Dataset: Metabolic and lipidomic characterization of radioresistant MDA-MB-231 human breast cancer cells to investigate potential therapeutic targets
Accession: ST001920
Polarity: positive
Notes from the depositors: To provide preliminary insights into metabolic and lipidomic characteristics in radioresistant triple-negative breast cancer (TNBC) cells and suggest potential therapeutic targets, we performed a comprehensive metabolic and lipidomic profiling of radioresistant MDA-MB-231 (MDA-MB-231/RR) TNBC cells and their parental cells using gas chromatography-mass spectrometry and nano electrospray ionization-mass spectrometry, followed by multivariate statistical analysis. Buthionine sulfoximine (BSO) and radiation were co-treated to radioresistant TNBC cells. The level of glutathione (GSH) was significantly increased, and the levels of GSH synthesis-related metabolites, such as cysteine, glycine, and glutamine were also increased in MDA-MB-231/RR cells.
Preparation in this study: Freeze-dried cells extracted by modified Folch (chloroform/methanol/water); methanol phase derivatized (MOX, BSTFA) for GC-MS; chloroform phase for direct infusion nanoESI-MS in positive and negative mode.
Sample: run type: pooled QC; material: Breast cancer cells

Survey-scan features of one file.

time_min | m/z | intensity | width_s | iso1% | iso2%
1.69 | 791.4 | 2.0e4 | 4 | - | -
1.69 | 744.5 | 1.8e4 | 4 | - | -
1.69 | 793.2 | 1.6e4 | 10 | - | -
1.69 | 1026.9 | 1.6e4 | 2 | - | -
1.69 | 747.5 | 1.6e4 | 10 | - | -
1.69 | 835.6 | 1.3e4 | 2 | - | -
1.69 | 685.5 | 1.3e4 | 1 | - | -
1.69 | 895.8 | 2.3e4 | 12 | - | -
1.69 | 706.5 | 1.8e4 | 6 | - | -
1.69 | 607.3 | 1.7e4 | 7 | - | -
1.69 | 615.2 | 1.7e4 | 5 | - | -
1.69 | 769.5 | 1.6e4 | 3 | - | -
1.69 | 815.4 | 1.6e4 | 1 | - | -
1.69 | 1087.4 | 1.3e4 | 5 | - | -
1.69 | 1070.4 | 1.3e4 | 1 | - | -
1.69 | 687.5 | 1.3e4 | 4 | - | -
1.69 | 1039.1 | 1.3e4 | 4 | - | -
1.69 | 599.1 | 1.3e4 | 1 | - | -
1.69 | 792.6 | 1.8e4 | 12 | - | -
1.69 | 776.9 | 1.6e4 | 1 | - | -
1.69 | 623.6 | 1.5e4 | 4 | - | -
1.69 | 626.1 | 1.5e4 | 4 | - | -
1.69 | 944.1 | 1.5e4 | 6 | - | -
1.69 | 508.3 | 1.1e4 | 1 | - | -
1.69 | 562.6 | 2.1e4 | 7 | - | -
1.69 | 686.0 | 1.7e4 | 10 | - | -
1.69 | 772.9 | 1.6e4 | 4 | - | -
1.69 | 642.1 | 1.5e4 | 6 | - | -
1.69 | 630.9 | 1.4e4 | 6 | - | -
1.69 | 639.5 | 1.3e4 | 5 | - | -
1.69 | 614.3 | 1.2e4 | 4 | - | -
1.69 | 904.0 | 1.2e4 | 1 | - | -
1.69 | 771.1 | 1.2e4 | 1 | - | -
1.70 | 985.5 | 2.4e4 | 7 | - | -
1.70 | 768.5 | 2.2e4 | 4 | - | -
1.70 | 685.1 | 2.0e4 | 5 | - | -
1.70 | 626.7 | 1.9e4 | 9 | - | -
1.70 | 1168.0 | 1.7e4 | 3 | 74 | -
1.70 | 813.5 | 1.4e4 | 2 | - | -
1.70 | 843.5 | 1.3e4 | 2 | - | -
1.70 | 1170.5 | 1.2e4 | 4 | - | -
1.70 | 1037.3 | 2.2e4 | 12 | - | -
1.70 | 790.1 | 2.1e4 | 6 | - | -
1.70 | 807.3 | 1.7e4 | 4 | - | -
1.70 | 617.0 | 1.5e4 | 9 | - | -
1.70 | 987.5 | 1.3e4 | 1 | - | -
1.70 | 1071.7 | 1.2e4 | 2 | - | -
1.70 | 1087.8 | 1.2e4 | 2 | - | -
1.70 | 632.2 | 1.1e4 | 3 | - | -
1.70 | 1015.6 | 1.1e4 | 1 | - | -
1.70 | 1057.9 | 1.1e4 | 1 | - | -
1.70 | 821.2 | 2.4e4 | 8 | - | -
1.70 | 577.4 | 2.2e4 | 9 | - | -
1.70 | 776.6 | 1.9e4 | 6 | - | -
1.70 | 533.1 | 1.7e4 | 3 | - | -
1.70 | 1032.7 | 1.2e4 | 2 | - | -
1.70 | 896.0 | 2.4e4 | 5 | - | -
1.70 | 593.8 | 2.2e4 | 8 | - | -
1.70 | 1035.1 | 1.7e4 | 9 | - | -
1.70 | 782.2 | 1.5e4 | 1 | - | -
1.70 | 1044.2 | 1.4e4 | 7 | - | -
1.70 | 1088.5 | 1.2e4 | 1 | - | -
1.70 | 1155.6 | 1.2e4 | 3 | - | -
1.70 | 701.5 | 1.2e4 | 1 | - | -
1.70 | 600.9 | 1.1e4 | 3 | - | -
1.70 | 1060.0 | 2.4e4 | 1 | 43 | -
1.70 | 986.5 | 1.7e4 | 7 | - | -
1.70 | 830.9 | 1.5e4 | 7 | - | -
1.70 | 1040.8 | 1.3e4 | 3 | - | -
1.70 | 850.5 | 1.3e4 | 2 | - | -
1.70 | 684.4 | 1.3e4 | 1 | - | -
1.70 | 722.4 | 1.2e4 | 4 | - | -
1.70 | 1054.3 | 1.2e4 | 1 | - | -
1.70 | 827.8 | 1.2e4 | 1 | - | -
1.71 | 627.7 | 1.9e4 | 8 | - | -
1.71 | 834.2 | 1.8e4 | 7 | - | -
1.71 | 754.5 | 1.8e4 | 5 | - | -
1.71 | 756.5 | 1.5e4 | 4 | - | -
1.71 | 480.6 | 1.4e4 | 6 | - | -
1.71 | 671.3 | 1.4e4 | 3 | - | -
1.71 | 641.8 | 1.4e4 | 6 | - | -
1.71 | 1008.1 | 1.3e4 | 1 | - | -
1.71 | 810.9 | 1.2e4 | 1 | - | -
1.71 | 770.4 | 1.2e4 | 3 | - | -
1.71 | 1085.6 | 1.2e4 | 2 | - | -
1.71 | 677.3 | 1.2e4 | 2 | - | -
1.71 | 615.7 | 1.1e4 | 4 | - | -
1.71 | 1041.2 | 1.1e4 | 2 | - | -
1.71 | 748.6 | 1.7e4 | 5 | 62 | -
1.71 | 806.5 | 1.6e4 | 6 | - | -
1.71 | 831.1 | 1.5e4 | 9 | - | -
1.71 | 688.1 | 1.5e4 | 4 | - | -
1.71 | 1038.0 | 1.5e4 | 1 | - | -
1.71 | 522.4 | 1.5e4 | 3 | - | -
1.71 | 813.3 | 1.3e4 | 11 | - | -
1.71 | 585.9 | 1.3e4 | 2 | - | -
1.71 | 735.6 | 1.2e4 | 2 | - | -
1.71 | 692.4 | 1.2e4 | 2 | - | -
1.71 | 532.1 | 2.3e4 | 2 | - | -
1.71 | 985.4 | 2.1e4 | 8 | - | -
1.71 | 616.9 | 1.5e4 | 8 | - | -
1.71 | 780.4 | 1.5e4 | 5 | - | -
1.71 | 798.1 | 1.5e4 | 3 | - | -
1.71 | 790.9 | 1.4e4 | 2 | - | -
1.71 | 686.6 | 1.4e4 | 1 | - | -
1.71 | 1063.0 | 1.4e4 | 1 | - | -
1.71 | 773.1 | 1.4e4 | 1 | - | -
1.71 | 1056.2 | 1.3e4 | 2 | - | -
1.71 | 509.6 | 1.3e4 | 2 | - | -
1.71 | 628.0 | 1.3e4 | 2 | - | -
1.71 | 778.1 | 1.3e4 | 2 | - | -
1.71 | 773.6 | 1.2e4 | 2 | - | -
1.71 | 719.1 | 1.2e4 | 1 | - | -
1.71 | 705.5 | 1.1e4 | 2 | - | -
1.71 | 576.5 | 2.4e4 | 8 | - | -
1.71 | 630.5 | 1.7e4 | 3 | - | -
1.71 | 550.9 | 1.6e4 | 4 | - | -
1.71 | 1041.6 | 1.4e4 | 2 | - | -
1.71 | 676.6 | 1.4e4 | 2 | - | -
1.71 | 724.4 | 1.3e4 | 3 | - | -
1.71 | 580.3 | 1.3e4 | 3 | - | -
1.71 | 1129.6 | 1.2e4 | 2 | - | -
1.71 | 1056.7 | 1.2e4 | 3 | - | -
1.71 | 783.0 | 1.2e4 | 1 | - | -
1.71 | 730.9 | 1.2e4 | 1 | - | -
1.71 | 508.6 | 2.4e4 | 3 | - | -
1.71 | 832.9 | 2.1e4 | 14 | - | -
1.71 | 718.4 | 2.0e4 | 10 | - | -
1.71 | 625.3 | 1.9e4 | 10 | - | -
1.71 | 943.7 | 1.7e4 | 1 | - | -
1.71 | 809.4 | 1.7e4 | 12 | - | -
1.71 | 607.6 | 1.7e4 | 9 | - | -
1.71 | 721.3 | 1.7e4 | 2 | - | -
1.71 | 896.7 | 1.6e4 | 2 | - | -
1.71 | 829.4 | 1.5e4 | 2 | - | -
1.71 | 1072.3 | 1.4e4 | 4 | 81 | -
1.71 | 838.5 | 1.4e4 | 1 | - | -
1.71 | 597.0 | 1.3e4 | 2 | - | -
1.71 | 623.6 | 1.3e4 | 1 | - | -
1.71 | 702.5 | 1.2e4 | 2 | - | -
1.71 | 1040.1 | 1.2e4 | 1 | - | -
1.72 | 791.1 | 1.6e4 | 3 | - | -
1.72 | 1033.2 | 1.5e4 | 5 | - | -
1.72 | 752.3 | 1.5e4 | 5 | - | -
1.72 | 566.8 | 1.4e4 | 4 | - | -
1.72 | 533.2 | 1.4e4 | 3 | - | -
1.72 | 642.8 | 1.3e4 | 3 | - | -
1.72 | 1058.7 | 1.2e4 | 2 | - | -
1.72 | 537.1 | 1.8e4 | 5 | - | -
1.72 | 598.8 | 1.6e4 | 2 | - | -
1.72 | 584.6 | 1.4e4 | 3 | - | -
1.72 | 828.5 | 1.4e4 | 5 | - | -
1.72 | 898.1 | 1.3e4 | 1 | - | -
1.72 | 676.0 | 1.3e4 | 6 | - | -
1.72 | 480.7 | 1.3e4 | 1 | - | -
1.72 | 774.0 | 1.2e4 | 1 | - | -
1.72 | 628.7 | 1.2e4 | 2 | - | -
1.72 | 984.6 | 1.2e4 | 2 | - | -
1.72 | 564.2 | 1.9e4 | 5 | - | -
1.72 | 797.7 | 1.9e4 | 8 | - | -
1.72 | 606.8 | 1.8e4 | 8 | - | -
1.72 | 719.6 | 1.8e4 | 3 | - | -
1.72 | 744.5 | 1.7e4 | 6 | - | -
1.72 | 825.1 | 1.7e4 | 5 | - | -
1.72 | 769.6 | 1.6e4 | 2 | - | -
1.72 | 521.3 | 1.5e4 | 1 | - | -
1.72 | 1038.9 | 1.5e4 | 4 | - | -
1.72 | 837.9 | 1.4e4 | 2 | - | -
1.72 | 1054.9 | 1.4e4 | 4 | - | -
1.72 | 763.3 | 1.3e4 | 2 | - | -
1.72 | 766.4 | 1.2e4 | 4 | - | -
1.72 | 793.5 | 1.2e4 | 2 | - | -
1.72 | 598.4 | 1.2e4 | 3 | - | -
1.72 | 704.8 | 1.2e4 | 1 | - | -
1.72 | 639.9 | 1.2e4 | 4 | - | -
1.72 | 1156.0 | 1.1e4 | 1 | - | -
1.72 | 592.2 | 2.4e4 | 2 | - | -
1.72 | 779.2 | 1.5e4 | 4 | - | -
1.72 | 1027.6 | 1.2e4 | 4 | - | -
1.72 | 706.5 | 2.0e4 | 6 | 64 | -
1.72 | 677.4 | 1.4e4 | 2 | - | -
1.72 | 1042.2 | 1.3e4 | 2 | - | -
1.72 | 748.2 | 1.3e4 | 1 | - | -
1.72 | 613.9 | 1.2e4 | 5 | - | -
1.72 | 694.1 | 1.2e4 | 1 | - | -
1.72 | 876.5 | 1.2e4 | 2 | - | -
1.72 | 837.1 | 1.1e4 | 2 | - | -
1.73 | 833.1 | 2.2e4 | 6 | - | -
1.73 | 815.7 | 2.0e4 | 5 | - | -
1.73 | 744.2 | 1.9e4 | 2 | - | -
1.73 | 1015.4 | 1.8e4 | 9 | - | -
1.73 | 630.9 | 1.6e4 | 7 | - | -
1.73 | 1054.5 | 1.5e4 | 2 | 84 | -
1.73 | 641.4 | 1.4e4 | 3 | - | -
1.73 | 705.2 | 1.4e4 | 4 | - | -
1.73 | 704.0 | 1.4e4 | 8 | - | -
1.73 | 632.6 | 1.2e4 | 1 | - | -
1.73 | 908.3 | 1.2e4 | 1 | - | -
1.73 | 642.4 | 1.2e4 | 2 | - | -
1.73 | 894.5 | 1.1e4 | 2 | - | -
